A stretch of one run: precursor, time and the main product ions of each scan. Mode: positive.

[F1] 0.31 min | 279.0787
279.0784|11 277.0034|21 261.9795|14 248.1286|6 220.0959|5 213.0966|19 204.0260|49 186.0138|25 162.0698|35 155.9893|44 147.0453|6 144.0573|4 134.0725|4 125.0645|8 124.0612|100 122.0452|9 110.0323|5 109.0202|4 108.0167|62 105.0424|10 95.0308|7 92.0194|27

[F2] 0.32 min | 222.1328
163.0738|7 162.0698|100 160.0536|7 147.0448|38 146.0365|6 145.0420|10 144.0571|29 135.0550|5 134.0720|22 132.0568|4 121.0383|17 120.0534|6 119.0471|6 117.0436|13 115.0270|6 107.0208|5 106.0432|4 105.0413|22 103.0250|5 94.0353|4 93.0393|9 91.0244|7

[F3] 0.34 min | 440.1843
440.1851|15 422.1725|5 410.1649|4 409.1598|21 408.1570|100 381.1664|4 380.1604|22 368.1606|6 350.1508|5 337.1359|14 336.1333|76 324.1328|10 309.1391|5 308.1365|27 256.1777|4 252.1064|6 222.0580|27 200.1830|4 194.0605|11 137.0216|5 136.0383|5 105.0417|6

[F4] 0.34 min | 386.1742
384.2443|12 302.1610|6 266.1637|5 200.0894|4 196.1149|4 182.0612|9 169.1003|6 155.0675|12 154.0640|100 152.0844|4 145.0788|4 135.0558|20 134.0725|5 130.0973|6 123.0532|4 116.0438|7 109.0741|3 107.0207|3 105.0417|22 99.0151|3 98.0292|3 70.0317|29

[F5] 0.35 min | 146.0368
146.0372|4 119.0419|6 118.0383|69 117.0307|67 116.0210|2 115.0266|3 92.0275|7 91.0241|100 90.0159|3 89.0082|5 65.0038|4

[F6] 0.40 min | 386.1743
384.2469|6 200.1828|11 182.0603|6 161.0748|4 155.0659|7 154.0641|100 147.0584|5 136.0373|4 135.0556|8 133.0775|4 131.0612|8 121.0391|5 119.0589|6 114.0285|5 109.0361|7 107.0197|5 105.0413|17 95.0563|5 95.0194|5 93.0395|5 91.0247|5 70.0310|20

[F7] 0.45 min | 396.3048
273.2138|2 272.2099|12 254.1982|5 200.1825|2 159.1353|11 158.1322|100 140.1203|2 105.0409|2 102.0627|4 88.0450|5

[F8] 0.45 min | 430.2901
412.2791|2 349.1902|6 306.1963|8 193.1231|12 192.1200|100 136.0381|3 106.0450|9 105.0417|67

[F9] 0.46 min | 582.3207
580.3317|27 579.3513|20 558.0211|11 465.2635|13 447.2521|11 436.2412|23 352.1801|19 335.1695|13 334.1672|60 309.1690|14 251.1277|16 224.0847|11 223.1247|12 186.0935|18 168.0811|89 150.0686|46 141.0855|17 140.0836|100 136.0374|12 114.1000|22 86.0648|10 70.0306|13

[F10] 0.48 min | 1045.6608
1045.6598|26 918.5858|15 917.5830|55 916.5810|100 898.5687|8 757.5012|5 756.4962|19 755.4942|47 699.4734|13 698.4723|30 681.4663|5 680.4592|13 671.4800|13 670.4761|32 576.3406|6 567.3763|7 489.3043|12 341.2354|21 313.2384|7 291.1594|14 219.0972|5 100.0830|19

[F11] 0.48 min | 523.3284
458.7867|3 428.2705|6 342.2402|3 341.2349|15 335.7329|6 328.2140|6 326.7278|5 318.2243|3 317.7200|8 313.2381|8 310.2034|3 292.6925|8 284.1872|4 283.6874|13 191.0992|5 146.0952|4 140.0831|3 135.0749|12 134.0720|100 130.0615|5 100.0829|21 86.0655|3

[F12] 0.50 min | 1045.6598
1045.6622|22 918.5831|18 917.5822|53 916.5801|100 898.5678|9 756.4991|24 755.4941|50 699.4753|9 698.4716|34 681.4604|6 680.4601|12 671.4786|12 670.4760|37 576.3372|7 567.3774|10 489.3038|14 341.2348|23 328.2140|7 313.2375|8 291.1588|15 134.0721|6 100.0830|21

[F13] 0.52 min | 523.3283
521.2651|7 520.3383|4 428.2733|5 342.2384|4 341.2343|14 335.7337|7 328.2154|7 326.7330|4 324.1312|5 318.2231|4 317.7222|7 313.2405|7 292.6903|9 284.1879|9 283.6879|13 146.0946|5 140.0846|4 135.0759|10 134.0720|100 130.0597|5 105.0419|8 100.0833|26

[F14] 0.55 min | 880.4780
880.4769|50 753.3752|13 521.1587|14 519.1592|15 503.1478|17 501.1506|22 443.1631|23 442.1597|100 440.3150|13 440.2356|17 439.3120|51 439.2318|74 421.3003|10 421.2215|25 395.3215|24 357.1044|34 306.2328|11 275.1044|46 257.0929|20 243.1553|27 239.0816|12 100.0832|10

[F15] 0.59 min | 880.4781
880.4772|44 767.4296|5 753.3747|11 638.3120|6 444.1600|7 443.1637|23 442.1600|100 440.3154|13 439.3120|51 439.2329|11 421.3014|9 395.3202|22 358.1070|6 357.1043|35 339.0928|9 312.2084|9 306.2330|9 275.1036|6 243.1558|29 182.0973|6 116.0435|7 100.0834|9

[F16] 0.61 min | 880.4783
880.4772|45 795.4220|6 753.3780|11 638.3121|7 457.3227|6 444.1596|9 443.1622|23 442.1598|100 440.3146|13 439.3118|55 421.3011|11 395.3206|21 358.1063|8 357.1033|36 339.0922|10 312.2062|9 306.2323|10 243.1560|28 182.0981|5 150.0695|7 116.0440|7 100.0828|11

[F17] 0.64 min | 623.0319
623.0318|100 558.0155|29 541.0065|10 540.0042|88 478.9861|4 477.9859|36 475.9906|21 457.9781|6 455.9825|18 415.9666|14 413.9715|12 395.9613|4 393.9642|21 373.9565|4 353.9466|4 351.9514|7 333.9389|4 331.9451|12 311.9376|4 290.9148|4 289.9316|8 269.9245|4

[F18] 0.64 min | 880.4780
880.4778|48 753.3776|14 638.3088|5 457.3232|5 444.1590|7 443.1623|26 442.1600|100 440.3149|15 439.3125|51 421.3017|9 395.3213|20 358.1053|7 357.1036|34 339.0916|8 312.2068|11 306.2335|11 243.1563|28 182.0998|5 156.0797|6 150.0677|6 116.0440|6 100.0832|9

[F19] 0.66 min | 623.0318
623.0319|100 558.0152|28 541.0065|10 540.0044|89 478.9857|4 477.9862|35 475.9904|21 457.9793|7 455.9833|18 415.9666|12 413.9709|13 395.9590|4 393.9645|22 373.9576|4 353.9475|5 351.9518|8 333.9410|5 331.9439|11 290.9164|4 289.9319|6 269.9245|4 125.9663|4

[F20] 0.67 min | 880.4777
880.4760|45 795.4261|5 754.3761|5 753.3745|11 638.3093|6 444.1613|7 443.1623|29 442.1599|100 440.3163|12 439.3126|47 421.3016|12 395.3199|20 358.1075|6 357.1033|38 339.0923|11 312.2062|8 306.2325|9 243.1560|30 182.0993|8 156.0798|7 116.0435|6 100.0826|8

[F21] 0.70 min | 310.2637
310.2637|38 293.2568|15 292.2522|100 274.2407|13 262.2413|8 250.2019|4 145.0784|6 133.0778|4 131.0599|5 121.0746|5 119.0595|6 110.0698|4 109.0729|6 107.0582|8 105.0414|13 95.0564|9 93.0392|9 91.0240|11 81.0384|7 79.0224|9 74.0271|18 67.0198|5

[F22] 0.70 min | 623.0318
623.0316|100 558.0157|24 541.0081|8 540.0042|80 477.9858|29 475.9908|16 457.9781|5 455.9836|15 415.9666|11 413.9712|10 393.9647|16 353.9475|4 351.9518|7 331.9447|9 289.9320|4 287.9364|4

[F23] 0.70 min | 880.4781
880.4786|50 795.4257|6 753.3797|11 638.3173|6 444.1590|8 443.1613|25 442.1596|100 440.3161|14 439.3111|50 421.2983|10 396.3220|7 395.3198|18 358.1084|6 357.1032|40 339.0892|6 312.2065|8 306.2354|11 268.2153|6 243.1558|30 182.0976|6 116.0439|9 100.0827|11

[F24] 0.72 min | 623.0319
623.0317|100 558.0151|25 541.0060|8 540.0037|78 478.9850|3 477.9864|30 475.9897|18 457.9776|5 455.9828|15 415.9678|10 413.9707|11 393.9644|17 351.9521|6 331.9448|10 290.9163|3 289.9314|6 269.9237|4

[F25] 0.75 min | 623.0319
623.0319|100 558.0156|26 541.0078|10 540.0045|83 477.9859|29 475.9900|18 457.9791|5 455.9831|15 415.9679|11 413.9717|12 393.9642|16 353.9473|4 351.9520|6 333.9407|4 331.9448|8 289.9322|5

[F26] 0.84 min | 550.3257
550.3229|17 548.3328|4 548.2866|3 547.2615|2 493.9979|2 424.2224|3 423.2188|8 308.1477|3 307.1409|10 306.1384|45 227.1588|8 200.1627|3 199.1628|17 177.0877|2 176.0878|7 132.0280|6 131.0244|41 114.0998|3 105.0405|4 103.0247|3 101.0869|7 100.0832|100

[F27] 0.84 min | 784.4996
784.4970|51 672.4160|24 671.4150|51 637.4277|51 558.3272|27 525.3446|21 524.3423|80 496.3467|20 427.2846|20 412.2571|20 411.2560|91 394.2554|28 393.2484|100 391.2411|44 383.2559|28 358.2043|17 314.1971|32 298.1656|81 280.1547|34 227.1599|24 211.1270|26 183.1303|40

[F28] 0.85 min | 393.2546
393.2539|100 391.2399|68 349.1883|14 201.1105|4 175.1288|3 149.0739|4 149.0370|3 149.0024|19 145.0771|4 133.0757|3 133.0400|3 131.0232|5 121.0753|3 121.0402|3 120.0545|10 119.0585|4 106.0449|3 105.0419|10 95.0542|3 91.0252|3 86.0656|3 81.0377|3

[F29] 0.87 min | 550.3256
550.3243|20 548.3169|5 548.0447|3 547.3179|3 547.2753|4 437.2385|4 423.2200|8 392.2474|3 307.1396|12 306.1386|43 227.1593|6 199.1612|13 176.0838|5 132.0292|7 131.0242|40 114.0646|3 109.0371|3 105.0422|4 103.0248|5 101.0861|10 100.0832|100 86.0657|3

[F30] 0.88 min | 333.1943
333.1940|100 331.1815|21 203.1219|9 175.0943|10 163.0914|13 161.0791|12 155.0624|10 149.0733|13 147.0938|10 145.0764|26 143.0604|11 133.0767|18 131.0591|13 129.0431|10 119.0599|23 117.0449|21 105.0415|23 97.0350|11 95.0554|12 93.0398|16 91.0236|18 79.0225|22

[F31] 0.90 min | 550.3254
550.3231|22 548.3549|11 548.2960|8 547.3289|8 547.2808|7 408.2317|6 367.1591|7 342.1007|12 333.1980|7 327.1446|7 324.0858|8 307.1430|20 306.1389|48 199.1611|9 185.0774|7 132.0292|9 131.0246|49 121.0740|10 107.0570|9 105.0398|14 101.0868|9 100.0831|100

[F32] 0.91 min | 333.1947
333.1929|100 331.1783|13 169.0810|8 167.0657|9 161.0732|10 157.0767|10 147.0947|9 147.0577|7 145.0773|11 143.0646|10 133.0771|15 131.0618|15 129.0434|9 121.0742|5 121.0395|9 119.0596|15 107.0585|7 105.0408|20 95.0195|6 91.0237|11 81.0378|6 79.0222|5

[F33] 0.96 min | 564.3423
564.3410|14 438.2420|5 437.2385|17 307.1431|9 306.1383|42 176.0872|3 142.0634|4 132.0278|3 131.0246|21 115.1039|8 114.1006|100 114.0648|4 100.0833|22 86.0657|7

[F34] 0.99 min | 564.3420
564.3415|18 439.2447|2 438.2412|13 437.2383|46 308.1450|2 307.1415|23 306.1382|100 176.0874|5 142.0628|10 132.0282|4 131.0244|45 114.1008|19 114.0644|13 103.0254|2 101.0864|4 100.0832|46 86.0654|23

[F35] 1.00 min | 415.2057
413.2301|3 334.1986|4 333.1938|9 331.1776|3 311.1313|3 221.1004|2 186.0301|4 171.0039|5 135.0552|13 133.0408|4 131.0605|2 121.0736|4 121.0394|3 120.0619|10 119.0593|100 117.0433|5 107.0568|11 105.0411|3 91.0234|5 81.0386|2

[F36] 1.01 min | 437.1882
437.1888|100 435.2645|7 434.3173|2 434.2516|2 406.2929|2 393.2177|8 359.2122|3 353.1644|3 352.1609|7 303.1093|2 293.1663|2 210.0424|3 208.0462|3 160.0748|5 131.0248|3 128.0448|4 119.0595|2 117.0424|2 114.1004|2 109.0368|2 105.0403|3 95.0559|2

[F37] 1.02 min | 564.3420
564.3411|15 439.2450|2 438.2414|13 437.2383|42 308.1443|3 307.1416|23 306.1383|100 176.0870|5 142.0626|10 132.0277|5 131.0242|45 114.1007|4 114.0643|13 103.0259|2 101.0866|4 100.0832|44 86.0653|24

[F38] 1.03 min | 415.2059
415.2049|5 413.2570|3 413.2323|3 412.9831|3 334.2020|5 333.1932|12 332.1775|4 331.1783|11 311.1362|7 235.1167|3 221.0971|5 171.0052|5 155.0647|4 135.0573|14 121.0386|3 120.0632|9 119.0592|100 117.0451|5 109.0750|3 107.0573|16 105.0417|5 91.0248|5

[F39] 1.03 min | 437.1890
437.1882|100 435.3170|4 435.2650|9 435.2255|3 434.2453|6 393.2209|6 366.1410|6 360.1086|2 355.1768|3 353.1663|4 352.1602|5 293.1614|3 245.0837|3 244.0953|4 210.0446|3 167.0664|3 161.0772|5 160.0761|5 131.0239|3 123.0519|3 107.0560|3 105.0413|6

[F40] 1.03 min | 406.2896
406.2895|100 365.1821|2 291.1813|2 275.1876|2 273.1709|4 232.0491|2 188.0739|1 163.0719|1 162.0695|4 159.0582|2 147.0557|2 146.9239|2 145.0753|1 133.0744|2 131.0585|2 128.0461|5 107.0567|2 107.0217|2 105.0421|3 100.0474|2 95.0565|2 79.0220|1

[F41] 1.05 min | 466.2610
464.2614|9 463.2604|10 441.2527|17 293.1645|8 292.1628|36 264.1081|8 243.1568|20 208.0618|14 206.0333|13 182.0982|25 182.0436|10 168.0269|26 161.1113|10 156.0787|12 156.0275|9 137.1086|10 137.0392|7 136.0375|100 135.0558|8 121.0396|25 116.0439|38 100.0831|83

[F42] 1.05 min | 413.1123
411.2137|4 410.9823|4 334.1977|4 333.1938|51 332.1794|7 331.1793|35 312.1409|5 311.1372|19 235.1121|4 221.0993|13 186.0291|4 171.0066|7 135.0559|21 133.0765|4 133.0403|5 131.0608|4 120.0628|4 119.0593|100 117.0437|5 107.0577|8 105.0411|7 91.0238|6

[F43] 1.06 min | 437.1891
437.1887|100 435.2689|11 435.2237|8 434.2501|6 406.2901|6 393.2209|15 356.1772|4 353.1602|5 352.1586|8 348.1300|7 315.1797|4 269.0901|5 245.1021|5 244.0973|8 210.0453|4 209.0904|4 208.0498|6 160.0782|6 131.0243|4 119.0582|6 109.0727|4 105.0423|10

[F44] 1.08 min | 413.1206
411.2275|7 349.1627|8 334.1985|23 333.1946|100 332.1828|9 331.1781|35 315.1851|6 311.1355|15 251.1111|5 247.1009|6 222.1001|5 221.0987|27 209.0959|5 159.0958|5 145.0422|6 143.0612|8 135.0563|11 133.0790|8 121.0744|5 119.0597|37 107.0563|8 105.0415|16

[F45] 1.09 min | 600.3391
600.3395|100 597.3240|2 488.2153|2 487.2201|5 367.1702|2 347.1378|3 346.1317|13 331.1759|2 329.1261|9 328.1215|27 306.1404|5 295.1888|5 278.1809|5 277.1767|36 182.0962|4 164.0883|2 164.0475|18 154.0618|9 131.0268|6 115.1026|2 114.1012|18 105.0406|2

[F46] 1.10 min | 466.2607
441.2503|19 407.2340|11 293.1630|10 292.1613|42 291.1769|9 243.1553|17 208.0614|18 201.1052|8 182.0983|21 182.0443|15 168.0265|24 161.1117|10 156.0798|14 137.1095|10 137.0397|9 136.0373|100 135.0557|9 121.0382|23 116.0440|36 102.0264|8 101.0867|8 100.0832|92

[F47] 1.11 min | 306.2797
306.2796|100 225.1986|2 224.1961|13 207.1665|1 142.1105|5 137.0358|1 131.0249|2 126.0861|1 125.0819|10 119.0579|1 105.0414|1 100.0828|2 83.0539|2

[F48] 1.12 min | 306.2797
306.2797|100 225.1997|2 224.1963|13 207.1677|1 142.1106|5 131.0234|1 126.0851|1 125.0819|10 100.0828|2 83.0540|2

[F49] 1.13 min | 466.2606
441.2528|26 407.2301|12 292.1615|45 268.1596|8 264.1078|9 243.1564|20 208.0619|22 201.1061|8 182.0984|22 182.0427|13 168.0267|22 161.1104|10 156.0797|12 137.1087|12 137.0381|10 136.0375|100 135.0557|10 128.0809|8 121.0388|25 116.0441|44 101.0867|9 100.0831|89

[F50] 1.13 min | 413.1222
411.2319|5 411.1781|5 334.1965|27 333.1946|100 311.1364|6 308.0610|5 247.0983|8 227.1239|5 221.0990|22 203.0891|45 171.0604|11 157.0776|6 149.0752|6 145.0786|6 135.0566|11 121.0726|8 119.0584|9 109.0728|7 107.0591|6 105.0428|12 100.0836|5 91.0230|5

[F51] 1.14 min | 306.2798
306.2797|100 225.1997|2 224.1961|14 207.9711|1 207.1676|1 143.1129|1 142.1105|7 126.0859|1 125.0819|11 100.0828|3 83.0536|2

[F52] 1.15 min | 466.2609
442.2567|8 441.2529|29 407.2318|10 293.1661|10 292.1621|45 291.1777|8 264.1086|9 243.1564|22 208.0620|16 201.1050|8 182.0986|21 182.0437|15 168.0263|25 156.0798|12 137.1083|12 137.0228|12 136.0373|98 135.0564|12 128.0829|8 121.0388|23 116.0438|47 100.0832|100

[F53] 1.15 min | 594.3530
594.3535|19 307.1408|6 306.1377|30 289.2017|5 211.1383|5 210.1320|12 182.1340|6 176.0882|4 169.0842|4 168.0809|22 159.0983|5 158.0958|50 140.0841|9 132.0270|2 131.0244|26 115.1038|8 114.1008|100 86.0656|5

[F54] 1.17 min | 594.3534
594.3514|16 307.1419|6 306.1379|27 289.1992|4 228.1440|2 211.1385|4 210.1322|12 182.1345|5 176.0872|3 169.0846|3 168.0813|24 159.0993|6 158.0957|45 140.0836|10 132.0281|3 131.0243|28 115.1045|9 114.1008|100 86.0652|5

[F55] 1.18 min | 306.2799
306.2797|100 225.2001|2 224.1964|13 207.1674|1 142.1103|6 126.0863|1 125.0818|9 107.0580|1 105.0417|1 100.0831|2 93.0400|1 91.0243|1 83.0534|2

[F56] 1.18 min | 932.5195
932.5135|25 848.4528|3 847.4548|5 799.4696|6 798.4733|14 797.4736|53 796.4700|100 752.4851|3 711.4189|6 681.4052|4 669.3690|4 600.3388|4 584.3140|5 554.3080|5 469.2529|3 243.1564|3 214.1447|4 213.1429|17 182.0983|6 157.0838|4 156.0797|45 128.0819|12

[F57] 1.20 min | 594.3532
594.3526|16 307.1406|6 306.1379|28 289.2010|3 228.1441|2 211.1371|4 210.1324|11 182.1349|5 176.0866|4 169.0846|2 168.0808|25 159.0986|5 158.0956|48 140.0826|10 132.0274|3 131.0245|29 115.1039|8 114.1007|100 86.0660|4

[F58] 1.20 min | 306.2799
306.2798|100 225.1995|2 224.1967|13 207.9711|1 207.1675|2 179.9736|1 142.1102|6 126.0843|1 125.0815|10 105.0425|1 100.0830|2 83.0538|1

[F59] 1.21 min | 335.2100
335.2099|100 277.2006|11 256.2471|12 175.0928|9 161.1086|16 159.0937|10 151.0882|12 147.0934|15 147.0560|11 143.0622|15 131.0605|12 129.0465|11 123.0538|9 121.0754|14 117.0425|9 109.0732|12 107.0607|10 105.0416|19 105.0065|12 97.0376|9 93.0409|11 91.0240|13

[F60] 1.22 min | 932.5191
932.5117|30 847.4543|5 805.4069|3 799.4785|6 798.4720|18 797.4740|53 796.4709|100 752.4847|5 711.4161|7 681.4040|3 670.3663|3 669.3679|6 600.3395|3 584.3168|4 554.3008|6 518.3332|3 390.2292|3 213.1436|17 182.0991|8 157.0849|4 156.0800|43 128.0822|9

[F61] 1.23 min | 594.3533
594.3536|18 307.1423|6 306.1384|28 289.2008|4 211.1383|5 210.1321|10 182.1340|6 176.0878|3 169.0845|3 168.0814|24 159.1001|5 158.0956|49 140.0830|11 132.0278|2 131.0243|30 115.1046|8 114.1006|100 86.0658|4

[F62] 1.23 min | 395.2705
395.2701|100 393.2556|13 393.2049|3 354.2309|2 353.2213|6 351.2057|2 275.1094|2 269.0910|2 229.0891|2 221.0974|2 215.1255|3 183.0870|2 163.0934|2 161.1108|4 149.0724|3 147.0548|2 135.0551|2 129.0427|2 107.0196|2 105.0420|4 97.0365|3 95.0558|2

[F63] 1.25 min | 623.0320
623.0312|100 558.0148|29 541.0065|11 540.0036|92 477.9858|34 475.9899|20 457.9801|6 455.9830|16 415.9669|13 413.9716|13 395.9604|4 393.9640|21 353.9491|4 351.9523|8 333.9404|4 331.9443|11 291.9273|4 290.9159|4 289.9316|6 269.9239|4 125.9660|4

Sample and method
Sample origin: Moorena bouillonii
Acquired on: impact HD
This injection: material: cyanobacterial biomass; setting: Guam; latitude and longitude as deposited: 13.45 N, 144.66 E; extract: dichloromethane-methanol (2:1); shrimp association: nonshrimp
Dataset: Moorena bouillonii extracts
